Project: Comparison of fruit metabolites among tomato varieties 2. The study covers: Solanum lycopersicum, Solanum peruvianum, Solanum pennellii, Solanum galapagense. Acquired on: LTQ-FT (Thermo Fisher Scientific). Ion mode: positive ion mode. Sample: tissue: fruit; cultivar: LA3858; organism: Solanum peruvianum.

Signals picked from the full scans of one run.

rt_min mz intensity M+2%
19.41 1366.627 3.1e4 -
19.41 609.300 1.3e4 -
19.44 651.315 7.9e4 -
19.44 1284.485 4.8e4 -
19.47 576.778 5.6e4 -
19.50 142.098 8.2e4 -
19.50 1282.585 4.2e4 -
19.53 1283.599 9.9e4 -
19.53 826.429 9.6e4 -
19.53 641.794 7.8e4 -
19.53 624.379 5.2e4 -
19.53 1080.531 5.0e4 -
19.53 1284.103 3.5e4 -
19.53 610.277 2.6e4 -
19.56 644.324 8.0e4 -
19.56 540.767 7.9e4 -
19.56 236.184 4.1e4 -
19.56 1280.608 3.7e4 -
19.56 294.265 2.2e4 -
19.59 610.400 3.9e4 -
19.65 380.034 9.0e4 -
19.68 810.387 6.9e4 -
19.72 1122.549 9.6e4 -
19.72 803.389 8.3e4 -
19.72 609.278 6.2e4 -
19.72 457.150 5.8e4 -
19.72 643.274 4.3e4 -
19.78 458.161 8.8e4 -
19.78 1212.588 5.9e4 -
19.78 811.427 5.6e4 -
19.78 666.378 3.3e4 -
19.85 236.185 5.5e4 -
19.88 142.098 7.8e4 -
19.88 562.775 5.9e4 -
19.92 325.115 9.6e4 -
19.92 1095.568 8.2e4 -
19.92 619.205 3.1e4 -
20.04 1126.582 7.3e4 -
20.10 595.392 7.6e4 -
20.13 142.098 7.7e4 -
20.13 534.791 4.0e4 -
20.13 1051.626 3.3e4 -
20.19 459.742 3.4e4 -
20.22 578.410 4.1e4 -
20.25 540.949 1.6e4 -
20.28 642.820 9.8e4 -
20.28 571.293 3.7e4 -
20.28 266.233 2.8e4 -
20.31 811.425 4.7e4 -
20.31 249.207 3.7e4 -
20.31 608.382 2.6e4 -
20.38 539.760 6.6e4 -
20.38 540.615 2.7e4 -
20.41 562.290 7.5e4 -
20.41 252.087 5.6e4 -
20.41 541.288 4.9e4 -
20.41 622.361 4.7e4 -
20.44 142.098 8.2e4 -
20.44 532.771 2.7e4 -
20.47 487.169 2.3e4 -
20.57 1123.490 8.1e4 -
20.63 1116.573 9.7e4 -
20.66 740.021 7.2e4 -
20.66 653.395 6.1e4 -
20.69 325.115 9.8e4 -
20.69 1051.544 5.5e4 -
20.69 652.381 5.0e4 -
20.81 462.192 3.5e4 -
20.81 266.233 3.2e4 -
20.84 236.184 5.2e4 -
20.87 811.425 5.1e4 -
20.90 570.787 8.7e4 -
20.90 142.098 7.0e4 -
20.93 457.149 7.8e4 -
20.93 480.743 7.7e4 -
20.93 1495.808 6.3e4 -
20.96 504.332 9.7e4 -
20.96 570.283 5.9e4 -
21.00 325.115 4.7e4 -
21.00 457.167 2.6e4 -
21.09 142.098 9.3e4 -
21.09 522.251 8.6e4 -
21.09 903.502 3.6e4 -
21.09 715.818 3.4e4 -
21.09 741.447 3.0e4 -
21.12 598.809 3.0e4 -
21.15 1078.043 4.4e4 -
21.18 563.295 8.0e4 -
21.18 753.403 5.0e4 -
21.18 619.779 4.8e4 -
21.18 535.147 4.6e4 -
21.22 1108.563 3.1e4 -
21.25 443.156 3.2e4 -
21.25 380.029 1.7e4 -
21.28 379.039 4.8e4 -
21.28 1102.706 1.9e4 -
21.28 377.037 8.2e3 -
21.30 609.299 1.0e4 -
21.33 1044.542 8.0e4 -
21.33 448.206 4.7e4 -
21.33 1115.046 2.9e4 -
21.33 610.274 1.6e4 -
21.33 457.171 1.1e4 -
21.36 1101.705 2.6e4 -
21.39 520.234 8.4e4 -
21.39 723.815 8.3e4 -
21.39 990.474 6.9e4 -
21.39 540.613 4.5e4 -
21.39 1115.547 1.5e4 -
21.42 505.127 7.3e4 -
21.42 142.098 7.2e4 -
21.42 1009.268 1.8e4 -
21.42 520.226 1.4e4 -
21.45 524.772 9.8e4 -
21.45 1194.565 8.9e4 -
21.45 377.042 5.1e4 -
21.45 446.195 2.2e4 -
21.45 1194.513 1.7e4 -
21.52 992.490 8.9e4 -
21.55 1077.540 8.4e4 -
21.55 1064.570 7.8e4 -
21.55 916.495 5.3e4 -
21.55 608.418 5.0e4 -
21.55 532.787 5.0e4 -
21.55 469.355 2.0e4 -
21.55 592.375 1.5e4 -
21.55 524.762 1.4e4 -
21.58 610.288 9.6e4 -
21.58 609.271 3.8e4 -
21.58 414.195 3.6e4 -
21.58 1086.546 2.6e4 -
21.58 1123.042 2.1e4 -
21.62 1107.047 6.5e4 -
21.62 462.192 4.5e4 -
21.62 1107.550 3.8e4 -
21.62 540.948 3.2e4 -
21.62 235.182 2.8e4 -
21.62 378.040 2.4e4 -
21.62 143.118 1.1e4 -
21.62 540.604 8.2e3 -
21.65 607.298 1.6e4 -
21.68 266.233 3.1e4 -
21.71 446.197 9.4e4 -
21.71 507.143 8.0e4 -
21.71 974.478 7.6e4 -
21.71 343.103 6.5e4 -
21.71 377.042 4.5e4 -
21.71 524.178 3.4e4 -
21.71 609.306 6.2e3 -
21.74 377.037 6.4e3 -
21.77 376.046 1.1e4 -
21.80 607.322 9.1e4 -
21.80 598.809 6.5e4 -
21.80 1108.050 2.7e4 -
21.80 611.288 2.2e4 -
21.80 810.398 1.8e4 -
21.83 1113.540 6.6e4 -
21.83 636.413 5.5e4 -
21.89 738.449 8.9e4 -
21.89 295.103 4.3e4 -
21.92 576.401 9.2e4 -
21.92 316.120 8.7e4 -
21.92 812.428 5.9e4 -
21.92 871.499 5.2e4 -
21.92 689.370 4.9e4 -
21.92 1430.559 2.9e4 -
21.95 142.098 8.6e4 -
21.95 303.091 6.4e4 -
21.95 487.167 3.5e4 -
21.98 1195.599 6.2e4 -
22.01 394.317 3.7e4 -
22.04 931.523 7.0e4 -
22.04 236.185 5.5e4 -
22.04 620.219 3.6e4 -
22.06 546.752 2.9e4 -
22.12 610.291 7.2e4 -
22.21 619.197 6.5e4 -
22.21 741.465 6.3e4 -
22.21 517.463 5.2e4 -
22.33 528.775 4.1e4 -
22.36 517.136 5.2e4 -
22.39 142.098 7.0e4 -
22.42 266.233 3.0e4 -
22.51 489.133 3.1e4 -
22.51 635.163 2.9e4 -
22.51 312.123 2.5e4 -
22.51 1099.048 1.9e4 -
22.51 376.045 1.0e4 -
22.53 377.042 5.6e4 -
22.53 519.151 4.6e4 -
22.53 1495.778 1.4e4 -
22.56 659.262 7.3e4 -
22.56 592.422 5.2e4 -
22.56 1068.533 2.2e4 -
22.56 610.274 1.7e4 -
22.56 143.118 1.2e4 -
22.56 610.214 1.1e4 -
22.59 379.039 4.6e4 -
22.59 294.264 1.8e4 -
22.59 540.936 9.1e3 -
22.62 773.196 2.8e4 -
22.62 1102.706 2.3e4 -
22.65 567.772 9.4e4 -
22.65 678.387 8.6e4 -
22.65 380.028 1.6e4 -
22.68 640.204 3.9e4 -
22.68 523.781 3.1e4 -
22.68 539.622 1.7e4 -
22.71 1046.560 6.5e4 -
22.71 590.408 3.9e4 -
22.71 841.468 3.4e4 -
22.71 549.162 3.4e4 -
22.71 1070.579 1.8e4 -
22.71 539.610 1.5e4 -
22.71 1070.100 1.2e4 -
22.73 378.031 4.5e4 -
22.73 1070.076 3.4e4 -
22.73 269.812 1.7e4 -
22.73 198.185 1.6e4 -
22.73 224.186 1.2e4 -
22.76 459.187 9.7e4 -
22.76 1004.546 7.4e4 -
22.76 1118.729 1.9e4 -
22.79 308.001 1.3e4 -
22.83 540.948 5.4e4 -
22.83 377.042 5.2e4 -
22.83 379.039 4.4e4 -
22.83 811.922 2.5e4 -
22.86 640.204 5.7e4 -
22.89 577.293 9.5e4 -
22.89 518.348 9.1e4 -
22.92 142.098 7.5e4 -
22.92 457.149 2.0e4 -
22.92 577.282 1.8e4 -
22.92 650.427 1.7e4 -
22.95 619.213 7.5e4 -
22.95 295.104 5.4e4 -
22.95 569.775 4.7e4 -
22.95 487.750 4.0e4 -
22.95 325.115 3.4e4 -
22.95 1495.773 3.2e4 -
22.95 502.759 3.2e4 -
22.95 624.212 2.7e4 -
22.97 305.107 3.4e4 -
23.00 430.370 3.0e4 -
23.03 533.302 9.1e4 -
23.03 896.471 6.4e4 -
23.03 266.233 2.6e4 -
23.03 198.185 1.5e4 -
23.06 427.107 3.6e4 -
23.06 381.036 1.7e4 -
23.06 224.186 1.4e4 -
23.09 654.221 5.1e4 -
23.09 974.534 3.2e4 -
23.09 195.088 1.4e4 -
23.12 142.098 7.8e4 -
23.12 379.039 4.9e4 -
23.12 635.798 4.2e4 -
23.12 814.439 3.9e4 -
23.12 491.156 2.8e4 -
23.14 1085.743 8.2e4 -
23.14 448.212 7.7e4 -
23.14 1086.494 7.1e4 -
23.14 679.298 4.1e4 -
23.14 1120.537 3.9e4 -
23.14 249.206 3.1e4 -
23.14 380.027 1.5e4 -
23.17 1086.205 1.0e4 -
23.17 609.299 9.8e3 -
23.20 578.406 1.3e4 -
23.23 379.039 5.2e4 -
23.23 551.167 3.6e4 -
23.23 810.434 1.1e4 -
23.26 540.612 6.1e4 -
23.29 1034.556 1.9e4 -
23.37 473.145 3.8e4 -
23.40 503.155 3.8e4 -
23.40 624.208 2.7e4 -
23.40 207.159 1.5e4 -
23.40 491.286 1.5e4 -
23.43 521.158 4.2e4 -
23.43 357.118 2.9e4 -
23.43 579.171 1.9e4 -
23.43 1097.518 1.8e4 -
23.46 538.192 2.8e4 -
23.46 330.132 2.4e4 -
23.46 705.166 1.5e4 -
23.46 380.037 8.5e3 -
23.48 249.206 2.8e4 -
23.48 938.408 2.4e4 -
23.48 707.161 1.4e4 -
23.51 266.230 6.1e3 -
23.54 810.898 1.9e4 -
23.54 540.603 1.0e4 -
23.54 810.935 9.8e3 -
23.56 236.184 5.5e4 -
23.56 654.218 4.0e4 -
23.56 198.185 1.2e4 -
23.56 378.045 6.3e3 -
23.59 533.165 4.2e4 -
23.59 779.093 1.3e4 -
23.59 199.029 8.8e3 -
23.62 142.098 6.9e4 -
23.62 324.207 1.0e4 -
23.62 811.399 8.5e3 -
23.65 379.039 5.5e4 33
23.65 501.160 2.7e4 -
23.65 343.102 2.7e4 -
23.65 610.213 1.0e4 -
23.68 457.171 3.6e4 -
23.68 810.881 6.5e3 -
23.71 1296.173 2.7e4 -
23.71 1295.841 2.4e4 -
23.71 592.290 1.9e4 -
23.71 1357.607 1.6e4 -
23.74 1089.996 9.6e4 -
23.74 1088.995 4.5e4 -
23.74 287.095 2.7e4 -
23.74 684.229 2.0e4 -
23.74 143.118 1.3e4 -
23.79 624.208 4.7e4 -
23.79 491.155 2.7e4 -
23.79 810.897 1.4e4 -
23.79 470.357 8.3e3 -
23.82 612.208 9.7e3 -
23.82 469.347 7.5e3 -
23.85 519.150 6.0e4 -
23.85 249.206 2.9e4 -
23.85 549.161 2.7e4 -
23.85 610.296 6.8e3 -
23.88 142.098 7.0e4 -
23.88 377.042 5.8e4 -
23.88 919.469 4.9e4 -
23.88 1375.620 4.9e4 -
23.88 757.417 3.3e4 -
23.88 688.313 3.1e4 -
23.88 1359.622 3.0e4 -
23.88 536.176 2.5e4 -
23.91 677.282 3.7e4 -
23.91 551.166 2.1e4 -
23.94 379.038 5.7e4 -
23.97 810.397 2.0e4 -
24.00 654.218 7.9e4 -
24.00 638.212 1.7e4 -
24.00 654.206 1.2e4 -
24.03 266.233 3.3e4 -
24.03 197.081 2.2e4 -
24.03 142.099 8.1e3 -
24.06 608.202 3.9e4 -
24.06 236.114 1.0e4 -
24.09 519.150 5.0e4 -
24.09 382.029 1.4e4 -
24.15 1373.637 6.0e4 -
24.15 521.165 3.8e4 -
24.15 1495.777 1.5e4 -
24.15 239.212 1.3e4 -
24.15 199.029 1.2e4 -
24.15 198.185 1.0e4 -
24.18 378.039 2.3e4 -
24.18 235.182 2.2e4 -
24.18 198.185 1.5e4 -
24.21 659.260 4.4e4 -
24.21 938.407 2.4e4 -
24.21 810.935 8.9e3 -
24.21 812.418 8.5e3 -
24.21 331.133 6.3e3 -
24.26 266.233 3.5e4 -
24.26 249.206 2.7e4 -
24.29 142.097 6.3e4 -
24.29 533.165 3.5e4 -
24.29 619.208 6.2e3 -
24.31 638.223 9.5e4 -
24.31 608.202 2.0e4 -
24.31 381.035 1.6e4 -
24.31 379.044 5.9e3 -
24.31 1118.683 5.5e3 -
24.34 501.233 5.2e4 -
24.34 199.029 9.5e3 -
24.37 540.947 4.9e4 -
24.37 294.264 1.4e4 -
24.40 377.217 5.5e4 -
24.40 309.998 1.5e4 -
24.43 634.300 5.1e4 -
24.43 493.301 3.8e4 -
24.43 249.206 2.9e4 -
24.43 224.186 1.3e4 -
24.46 1050.548 3.7e4 -
24.46 634.289 1.0e4 -
24.46 609.299 8.8e3 -
24.46 610.294 8.6e3 -
24.53 142.097 6.2e4 -
24.56 812.419 9.0e3 -
24.56 811.382 7.7e3 -
24.56 811.438 4.4e3 -
24.59 533.165 4.4e4 -
24.59 1101.661 5.5e3 -
24.62 668.234 3.8e4 -
24.62 377.037 9.0e3 -
24.65 469.354 2.9e4 -
24.65 286.123 1.5e4 -
